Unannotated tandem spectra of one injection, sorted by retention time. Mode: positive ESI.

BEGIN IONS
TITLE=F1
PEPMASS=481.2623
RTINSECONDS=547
481.2619 100
172.0984 10
129.9982 8
479.2489 7
135.1269 7
241.1942 6
170.1925 6
218.1147 6
370.9907 6
184.8882 5
373.3406 5
165.1553 5
262.3085 5
282.8325 5
298.1378 5
301.1382 5
107.0841 5
341.2979 5
387.3512 5
461.2108 5
136.0783 5
255.2101 5
240.0779 4
139.9994 4
191.1471 4
239.1979 4
252.8719 4
372.3281 4
END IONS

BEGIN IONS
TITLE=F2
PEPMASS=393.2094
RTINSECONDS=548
393.2082 100
184.8870 15
95.0879 10
149.0248 9
391.3065 9
100.0771 9
57.0085 8
346.2736 8
391.1772 8
97.1028 8
127.0887 8
130.9200 7
146.0156 7
99.0081 7
111.0427 7
107.0861 7
213.0219 7
312.1442 7
359.3485 7
115.1094 7
119.0865 7
158.0825 6
146.0948 6
391.2736 6
303.6927 6
190.0138 6
334.1128 6
276.8305 6
END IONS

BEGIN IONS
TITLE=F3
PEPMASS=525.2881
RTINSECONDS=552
525.2853 100
264.1226 15
184.8891 13
522.5952 6
163.0749 6
449.4322 6
254.0945 5
523.4080 5
220.9982 5
195.1001 5
183.0635 4
265.1396 4
397.1619 4
204.1060 4
212.0801 4
221.1078 4
296.0957 4
306.9891 4
190.1207 4
221.2436 4
309.2467 4
311.2950 4
350.2673 4
150.0886 4
283.2606 4
175.1106 4
184.0685 4
433.2510 4
END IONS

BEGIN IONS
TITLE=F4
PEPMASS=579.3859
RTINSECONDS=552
579.3829 100
577.3701 56
465.2437 29
467.2563 22
184.8865 20
172.1039 18
90.9794 12
325.0909 11
466.2422 11
501.5573 10
107.9663 10
346.8028 10
315.1507 9
439.3170 9
301.1313 9
469.2685 9
533.3836 9
354.1228 9
355.1856 9
365.2509 9
450.2440 9
163.1510 8
130.0663 8
355.1256 8
534.3886 8
190.1097 8
225.9159 8
299.9976 8
END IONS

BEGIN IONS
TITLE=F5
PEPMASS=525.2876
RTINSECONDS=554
525.2896 100
264.1250 16
298.1415 10
523.5976 10
279.1774 9
116.0777 9
153.0547 9
158.0777 9
184.8941 9
334.7202 9
509.4145 9
185.8924 9
481.3628 9
139.0721 9
211.1434 8
255.0992 8
345.2316 8
522.3994 8
107.0451 8
149.1404 8
319.8156 8
137.0610 8
477.3111 8
483.3405 8
99.9043 8
190.9006 8
223.0955 8
133.0646 7
END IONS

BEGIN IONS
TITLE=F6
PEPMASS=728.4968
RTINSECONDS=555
728.4952 100
337.1711 5
229.0790 4
117.0899 4
563.3678 4
221.0278 4
172.0981 3
671.4575 3
470.4005 3
184.8961 3
622.4261 3
247.0944 3
349.1686 3
591.5342 3
259.1215 3
361.2201 3
535.4139 3
389.2464 3
447.3362 3
679.4529 3
395.1995 3
416.1126 3
449.7232 3
719.4893 3
275.0344 2
311.1120 2
521.2139 2
278.1419 2
END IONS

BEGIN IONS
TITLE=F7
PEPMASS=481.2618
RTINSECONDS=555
481.2617 100
254.0957 13
184.8885 9
322.2279 9
147.1227 7
367.2711 6
313.2868 6
235.1083 6
97.0617 5
119.0888 5
478.3692 5
105.0736 5
280.0281 5
135.0761 5
167.1077 5
200.0821 5
295.1661 5
243.2051 5
329.1753 5
137.0610 5
220.0596 5
172.0962 5
173.1031 5
174.0233 5
255.0864 5
479.1974 5
149.1355 5
151.0412 5
END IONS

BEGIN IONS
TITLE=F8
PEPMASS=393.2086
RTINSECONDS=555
393.2072 100
347.2546 12
391.2772 9
184.8920 9
90.9756 9
102.9511 8
189.0998 7
351.3599 7
290.2215 7
391.1776 7
262.9239 7
315.2214 7
123.1158 7
177.0044 7
109.0970 6
158.0826 6
235.2455 6
125.0978 6
274.0891 6
277.2873 6
290.1639 6
172.0935 6
203.1445 6
281.1702 6
391.3325 6
196.0620 6
224.1507 6
288.2776 6
END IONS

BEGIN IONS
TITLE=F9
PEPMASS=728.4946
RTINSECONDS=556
728.4962 100
505.3423 5
591.5356 5
313.1996 4
563.3807 4
679.4574 4
233.1720 3
331.2055 3
306.1653 3
672.4515 3
400.2497 3
649.4769 2
389.2661 2
448.2950 2
346.7841 2
621.4597 2
117.0897 2
157.1043 2
247.0922 2
389.2380 2
153.0693 2
277.1544 2
427.1284 2
268.1289 2
371.2472 2
127.1201 2
632.4106 2
79.0054 2
END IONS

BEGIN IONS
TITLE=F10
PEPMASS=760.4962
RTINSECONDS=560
760.4974 100
758.4938 21
700.4713 20
588.3370 10
284.8172 10
649.3724 10
758.5942 9
699.4523 8
288.1561 8
189.1599 7
476.2432 7
294.1494 7
474.2151 7
389.3140 7
289.1579 7
336.2018 7
654.4611 7
648.3704 6
421.2865 6
584.0634 6
589.3572 6
319.1155 6
533.7779 6
591.3786 6
239.0013 6
422.2417 6
459.2155 6
251.1176 5
END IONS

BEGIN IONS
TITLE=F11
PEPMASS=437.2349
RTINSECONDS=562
437.2342 100
267.1175 10
303.1317 8
435.2141 7
176.0666 6
223.0448 6
435.2744 6
97.0675 6
141.1211 6
297.0746 6
431.9195 6
170.0835 6
245.0840 6
115.0753 6
242.0188 5
385.2725 5
434.4266 5
258.0824 5
109.0844 5
137.0899 5
435.3883 5
189.1707 5
293.0625 5
347.2090 5
182.1156 5
399.3196 5
347.3321 5
389.3292 5
END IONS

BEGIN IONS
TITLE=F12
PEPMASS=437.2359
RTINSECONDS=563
437.2334 100
186.1169 8
184.8892 8
435.3082 6
127.8338 6
359.1771 6
263.7400 5
394.1490 5
269.1423 5
307.3027 5
273.2097 5
260.8490 4
168.0671 4
208.0869 4
378.3087 4
313.1566 4
145.0181 4
282.2144 4
251.0802 4
392.3003 4
92.0328 4
348.3370 4
284.8083 4
297.1742 4
177.0811 4
295.0944 4
399.2881 4
434.3714 4
END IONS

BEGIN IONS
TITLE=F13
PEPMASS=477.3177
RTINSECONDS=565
477.3172 100
153.0555 69
365.1913 53
171.0645 45
251.0492 41
475.3690 40
125.0623 39
363.1726 34
155.0713 33
208.1271 31
135.0415 28
109.0700 23
252.0547 23
431.3484 22
307.1125 21
364.2185 21
420.2385 20
435.2436 20
257.7187 19
457.1603 19
305.2885 19
220.2130 18
252.1266 18
107.0471 18
190.1230 18
308.1026 18
162.1447 17
189.0752 17
END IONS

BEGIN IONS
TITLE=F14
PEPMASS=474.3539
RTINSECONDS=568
474.3530 100
251.0469 31
363.1706 26
362.2277 25
172.0946 17
121.1082 14
307.1142 14
171.0651 13
429.3715 13
471.3230 11
184.0660 10
161.0607 10
153.0569 10
361.2166 9
189.9893 9
283.1706 9
143.1618 9
250.1017 9
253.0840 9
109.1012 9
171.1379 9
337.2270 9
180.1443 8
252.0510 8
197.0152 8
211.0510 8
216.8954 8
263.2594 8
END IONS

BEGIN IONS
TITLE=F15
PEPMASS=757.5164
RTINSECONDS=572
757.5152 100
284.8111 5
233.1736 5
447.2914 5
622.3987 4
649.4839 3
290.1230 3
117.0902 3
256.2558 3
186.1264 3
650.6409 3
321.3135 3
389.2560 3
577.6815 3
624.4724 3
231.0356 3
589.1854 3
107.0881 3
282.8157 3
285.8222 3
755.4511 3
184.8906 3
301.1312 3
254.1441 3
506.4034 3
410.0079 3
750.6155 3
302.2050 2
END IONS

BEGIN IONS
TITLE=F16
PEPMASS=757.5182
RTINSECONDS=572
757.5183 100
389.2502 7
755.4590 5
679.4495 4
233.1741 4
184.9922 3
342.7727 3
175.1351 3
80.9503 3
505.3428 3
754.5323 3
755.1768 3
117.0973 3
184.8895 3
255.1597 3
81.0290 3
244.1642 3
447.7068 3
157.1245 3
163.0015 3
515.8688 3
206.1304 3
331.1948 3
333.1947 3
325.8373 3
202.1176 3
357.1143 3
284.8170 3
END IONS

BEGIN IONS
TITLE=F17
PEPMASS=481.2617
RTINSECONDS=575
481.2637 100
479.2505 8
126.1271 7
112.0779 7
172.1055 7
258.1338 7
156.0424 6
135.1155 6
254.1413 6
111.1119 6
162.1270 6
93.9016 6
350.3026 6
373.3111 6
439.4299 6
292.1381 6
158.0927 5
241.1173 5
317.1054 5
358.2268 5
142.0604 5
176.1065 5
284.8167 5
379.2104 5
140.9820 5
349.1763 5
186.1240 5
244.9817 5
END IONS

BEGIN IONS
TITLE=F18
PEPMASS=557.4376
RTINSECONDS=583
557.4366 100
555.4391 9
555.3952 8
284.8195 7
361.3111 7
414.6828 6
193.1699 6
514.4368 6
226.9541 6
444.3775 6
393.4275 6
387.0544 5
269.8637 5
135.0786 5
255.1024 5
514.3978 5
219.1024 5
378.9783 5
202.9888 5
184.8953 5
185.8854 5
439.7759 5
513.3344 5
555.8250 5
273.1456 5
420.3529 5
243.1743 5
255.0612 5
END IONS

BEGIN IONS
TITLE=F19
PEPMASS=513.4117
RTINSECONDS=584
513.4109 100
184.8918 4
176.0740 2
219.1171 2
250.1139 2
137.0517 2
168.0703 2
148.0573 2
266.1863 2
344.2130 2
256.2638 2
447.3827 2
401.4203 2
472.1787 2
485.0858 2
135.1109 2
107.9675 2
373.2957 2
108.0924 2
240.0690 2
404.3568 2
487.0184 2
492.3011 2
153.8328 2
268.1204 2
320.7868 2
145.1068 2
288.1697 2
END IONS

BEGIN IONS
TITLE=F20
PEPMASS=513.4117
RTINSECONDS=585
513.4111 100
511.3698 7
255.1057 5
345.2207 5
217.0817 5
468.4164 5
181.9444 5
336.8147 5
511.4177 5
344.2500 4
472.3560 4
135.1179 4
177.0919 4
207.0990 4
380.2604 4
237.1153 4
283.2600 4
430.3189 4
498.3224 4
359.9673 4
373.3497 4
424.2541 4
244.8573 4
314.1744 4
346.3148 4
257.1226 3
302.1640 3
307.7911 3
END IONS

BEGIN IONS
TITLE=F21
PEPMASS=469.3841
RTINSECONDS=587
469.3861 100
93.0714 6
467.5384 6
240.0876 5
190.9001 5
158.0827 5
206.0363 5
308.8592 4
351.1926 4
425.2989 4
162.9060 4
432.8338 4
331.1942 4
135.1156 4
123.1204 4
347.3402 4
189.0535 4
409.3087 4
90.9797 4
180.2191 4
245.1125 4
392.2536 4
107.9664 4
254.1005 4
172.0881 4
244.1642 4
255.1756 4
109.1013 4
END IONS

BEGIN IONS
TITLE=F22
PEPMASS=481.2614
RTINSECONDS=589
481.2596 100
135.1155 9
299.1618 6
223.9842 6
265.0589 6
445.3962 6
463.4040 6
479.2480 6
79.0514 6
71.8937 5
242.2236 5
434.2657 5
163.0014 5
316.1929 5
230.0098 5
208.9051 5
438.3722 5
267.2609 5
210.1221 5
121.0995 5
141.1261 5
197.1296 5
213.0512 5
321.2819 5
237.1428 5
313.2624 5
392.1747 5
439.3549 5
END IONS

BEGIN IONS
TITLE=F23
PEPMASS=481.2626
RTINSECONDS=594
481.2618 100
95.0830 7
184.8856 6
297.9940 6
325.9987 6
479.2569 6
391.1873 5
412.2334 5
478.3511 5
172.0936 5
462.4851 5
191.1941 5
201.9339 5
438.1767 5
111.1162 5
131.0886 5
209.2155 5
258.1052 5
135.1225 5
445.3990 5
253.2043 5
261.1126 5
123.1159 5
399.3362 5
121.0995 4
387.3009 4
178.8819 4
264.0761 4
END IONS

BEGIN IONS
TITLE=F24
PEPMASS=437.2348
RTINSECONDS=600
437.2356 100
186.1112 11
172.0950 9
268.1145 9
435.2183 8
393.2815 8
109.1039 8
130.1616 8
164.1149 8
190.9440 7
123.1167 7
311.9514 7
85.9985 7
389.3454 7
156.0898 6
219.2230 6
333.2126 6
141.9940 6
152.0383 6
270.8834 6
371.2744 6
165.9817 6
225.2294 6
391.3484 6
201.1239 6
243.1649 6
325.9160 6
361.3412 6
END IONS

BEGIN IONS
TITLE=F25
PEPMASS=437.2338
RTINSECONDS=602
437.2358 100
184.8865 15
95.0821 10
186.1143 10
107.9669 9
249.1149 7
184.9162 7
268.1177 7
229.1180 6
152.1092 6
435.2806 6
346.3475 6
389.2705 6
79.0548 6
169.0120 6
91.0514 5
163.1459 5
252.8750 5
193.0867 5
369.2888 5
151.0789 5
153.1283 5
179.1023 5
197.0428 5
435.2261 5
146.9827 5
205.1011 5
255.1338 5
END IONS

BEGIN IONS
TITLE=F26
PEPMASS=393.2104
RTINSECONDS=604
393.2091 100
149.0275 12
391.2766 11
172.0947 11
391.3565 10
391.1931 10
107.0863 9
158.0832 8
348.3523 8
326.2070 7
137.1345 7
141.1308 7
161.1339 7
331.2201 7
141.0907 7
149.1405 7
263.1399 7
345.2428 7
155.1399 6
347.2254 6
163.1563 6
335.1371 6
121.0295 6
334.1314 6
373.2690 6
135.0023 6
151.1524 6
183.1825 6
END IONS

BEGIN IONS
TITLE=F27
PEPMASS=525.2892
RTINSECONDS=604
525.2902 100
190.9025 19
184.8919 16
80.9485 15
523.2756 15
192.9325 14
85.1014 13
464.5177 13
107.9644 12
191.9056 12
172.0964 12
307.1830 11
161.0937 11
224.9493 11
250.1959 11
334.9861 11
495.8275 11
191.1530 10
476.3133 10
366.3123 10
380.1870 10
293.8090 10
277.1388 9
285.2049 9
427.3116 9
177.1660 9
286.9599 9
411.3302 9
END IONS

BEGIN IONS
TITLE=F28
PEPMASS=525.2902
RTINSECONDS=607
525.2881 100
445.4005 9
190.8994 8
388.1188 7
299.0037 7
124.0839 7
147.1155 6
194.0743 6
523.3539 6
249.0023 6
359.1982 6
522.3040 6
96.0948 6
523.2836 6
275.0082 6
62.9697 6
293.2161 6
387.2734 6
173.1042 6
285.8159 6
179.1425 5
184.8894 5
437.2450 5
138.1290 5
268.1065 5
365.1791 5
379.1486 5
482.2748 5
END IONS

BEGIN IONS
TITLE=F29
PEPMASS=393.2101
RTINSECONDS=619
393.2077 100
134.0966 20
211.1486 16
158.0813 14
172.0954 12
169.1310 11
356.3030 11
189.0916 11
203.0680 10
168.0728 10
269.0413 10
322.2464 10
391.1674 10
138.0378 9
280.1613 9
95.0861 9
156.9823 9
116.9767 9
163.1131 9
177.1261 9
123.1114 9
254.1004 9
182.0783 8
305.1323 8
90.9738 8
149.1064 8
179.1238 8
331.2994 8
END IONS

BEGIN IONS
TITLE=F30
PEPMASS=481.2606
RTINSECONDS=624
481.2584 100
172.0964 11
479.2267 8
136.0228 8
135.1155 7
344.1429 7
147.9993 7
343.1848 7
270.0368 7
343.2163 7
107.0842 7
223.0688 6
302.2261 6
139.1049 6
252.0100 6
373.2228 6
414.2942 6
313.1006 6
395.1880 6
273.2639 6
311.1165 6
255.1024 6
435.1941 6
123.1181 6
241.2099 6
254.0938 6
140.1101 6
371.0639 6
END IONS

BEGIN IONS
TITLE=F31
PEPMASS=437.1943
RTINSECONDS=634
172.0944 100
435.2802 85
184.9784 81
186.1126 76
95.0860 73
281.0667 68
87.9524 65
434.7168 65
149.1330 62
389.2650 62
335.2073 61
205.1951 57
215.1888 56
165.0557 55
209.0169 55
137.0935 54
146.9803 54
393.2378 54
397.2331 54
215.0605 53
273.1715 53
271.1318 52
417.2891 51
419.1998 51
434.3231 51
192.1488 50
391.1867 50
396.4253 50
END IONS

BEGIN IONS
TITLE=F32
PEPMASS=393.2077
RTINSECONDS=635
393.2089 100
345.2366 25
194.0796 20
90.9756 17
173.0125 17
181.0496 15
70.9545 15
153.0939 15
158.9643 15
171.0935 15
162.9961 14
165.1272 14
97.0597 14
345.1382 14
149.0200 14
228.2312 14
275.0804 14
148.9874 13
346.1662 13
365.1254 13
86.0648 13
91.0514 13
201.1011 13
178.1618 13
303.2217 13
172.0960 12
174.1124 12
200.0341 12
END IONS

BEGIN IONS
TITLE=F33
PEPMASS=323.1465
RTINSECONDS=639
323.1430 100
172.0973 37
251.1225 31
308.0300 27
158.9685 22
250.1294 17
278.0203 17
290.0207 17
260.0130 14
149.0271 14
123.0519 13
172.0126 13
284.2015 13
116.9767 13
220.8763 13
321.2745 12
184.8893 12
233.2163 12
321.0430 12
215.0384 12
277.1582 11
153.0005 11
189.1325 11
245.9974 11
174.8556 11
183.0048 11
226.0564 11
287.0672 11
END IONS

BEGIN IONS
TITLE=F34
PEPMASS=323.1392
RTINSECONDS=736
323.1387 100
172.0925 57
251.1176 36
278.0195 29
184.9759 20
243.8745 19
91.0570 17
186.1061 17
290.0159 17
101.0603 16
308.0235 15
215.8886 15
215.9750 14
215.0329 13
194.8709 12
233.0350 12
279.0348 12
186.2200 12
260.0045 12
163.1144 12
189.0071 12
153.9772 12
255.1092 12
113.0602 12
87.0449 11
132.9698 11
189.0545 11
198.9853 11
END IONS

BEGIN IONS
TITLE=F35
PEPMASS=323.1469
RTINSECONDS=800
323.1482 100
172.0974 61
185.9831 28
254.0986 25
251.1255 24
278.0207 22
245.9898 18
321.1876 14
233.9030 14
116.9747 13
95.0939 13
220.8673 13
249.1530 13
87.0433 12
90.9909 12
260.9991 12
108.0904 12
126.9680 12
171.0054 12
215.8937 12
251.0801 11
219.0584 11
123.0895 11
186.1160 11
254.9153 11
192.8783 11
243.8804 11
308.0331 11
END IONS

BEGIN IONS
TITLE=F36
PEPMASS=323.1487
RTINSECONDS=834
323.1461 100
172.0976 43
186.1140 34
87.0473 30
290.0268 29
260.0183 27
251.1266 25
261.8961 21
116.9881 17
184.9854 16
194.0891 16
101.0598 16
133.9748 16
153.9783 15
186.2198 15
187.0306 15
158.0859 14
286.6849 14
224.2114 14
149.0198 14
189.0488 13
279.2185 13
203.8913 13
243.8795 13
184.9011 12
88.0349 12
257.1236 12
262.2263 12
END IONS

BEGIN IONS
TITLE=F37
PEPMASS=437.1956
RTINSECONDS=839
163.0013 100
268.1084 66
120.9855 65
174.9944 59
303.1534 55
301.1788 50
184.9800 44
231.0988 43
231.0618 40
283.1176 40
230.9929 37
90.9801 36
164.0066 33
435.2664 31
97.1291 31
133.9843 31
161.0190 31
286.1608 31
100.9848 30
226.9587 30
272.0153 29
435.2280 29
158.0888 29
394.1601 29
235.0309 28
299.0161 28
394.2035 28
135.0020 27
END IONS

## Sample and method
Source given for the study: environmental samples
Mass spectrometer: maXis
Preparation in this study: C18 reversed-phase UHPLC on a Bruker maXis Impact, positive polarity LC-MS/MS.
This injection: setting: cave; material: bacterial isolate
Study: Cave Bacteria Metabolic Profiling
Tags: Cave Bacteria
MassIVE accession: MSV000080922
